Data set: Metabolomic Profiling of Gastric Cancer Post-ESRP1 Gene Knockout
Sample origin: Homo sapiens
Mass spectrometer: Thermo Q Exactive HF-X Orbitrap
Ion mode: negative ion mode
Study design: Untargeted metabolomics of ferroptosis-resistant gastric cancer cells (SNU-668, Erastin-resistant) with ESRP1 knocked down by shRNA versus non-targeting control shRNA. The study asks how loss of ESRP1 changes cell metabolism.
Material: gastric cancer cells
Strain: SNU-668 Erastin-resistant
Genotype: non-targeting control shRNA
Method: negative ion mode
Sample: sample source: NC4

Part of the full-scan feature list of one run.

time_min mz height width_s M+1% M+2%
5.72 120.954 2.4e6 11 - -
5.72 104.959 7.8e5 66 - -
5.72 168.937 4.5e5 13 - -
5.72 176.969 4.1e5 16 - -
5.72 356.852 3.8e5 13 - -
5.72 434.196 3.1e5 2 - -
5.73 750.888 3.5e5 2 67 -
5.74 374.221 3.3e6 10 22 -
5.74 175.968 2.7e6 67 - -
5.74 137.944 9.4e5 30 - -
5.74 114.919 8.9e5 53 - -
5.74 150.953 3.0e5 5 - -
5.74 487.305 2.3e6 9 22 28
5.74 401.240 7.9e5 4 - -
5.74 406.198 7.0e5 2 - -
5.74 514.323 5.9e5 9 34 -
5.75 266.924 9.6e5 40 14 -
5.75 315.175 2.4e6 2 16 -
5.75 699.804 6.6e5 3 52 -
5.75 143.107 3.0e5 2 - -
5.76 82.971 2.7e6 18 - -
5.76 891.863 2.9e5 3 - -
5.76 289.949 2.8e6 58 - -
5.76 880.877 1.9e6 2 78 -
5.76 89.008 3.6e5 41 - -
5.77 291.946 8.2e5 49 - -
5.77 243.123 3.8e5 9 - -
5.78 610.253 1.9e6 3 70 -
5.78 89.039 3.4e5 34 - -
5.78 621.243 5.9e5 2 86 -
5.78 590.262 4.6e5 3 70 -
5.78 639.224 3.1e5 4 - -
5.78 640.225 3.1e5 2 - -
5.79 145.086 1.4e6 3 - -
5.79 257.896 7.2e5 35 - -
5.80 209.094 5.7e5 20 - -
5.80 149.952 4.4e5 89 - -
5.80 180.899 6.6e5 23 - -
5.80 190.928 5.7e5 6 - -
5.80 408.205 4.0e5 6 - -
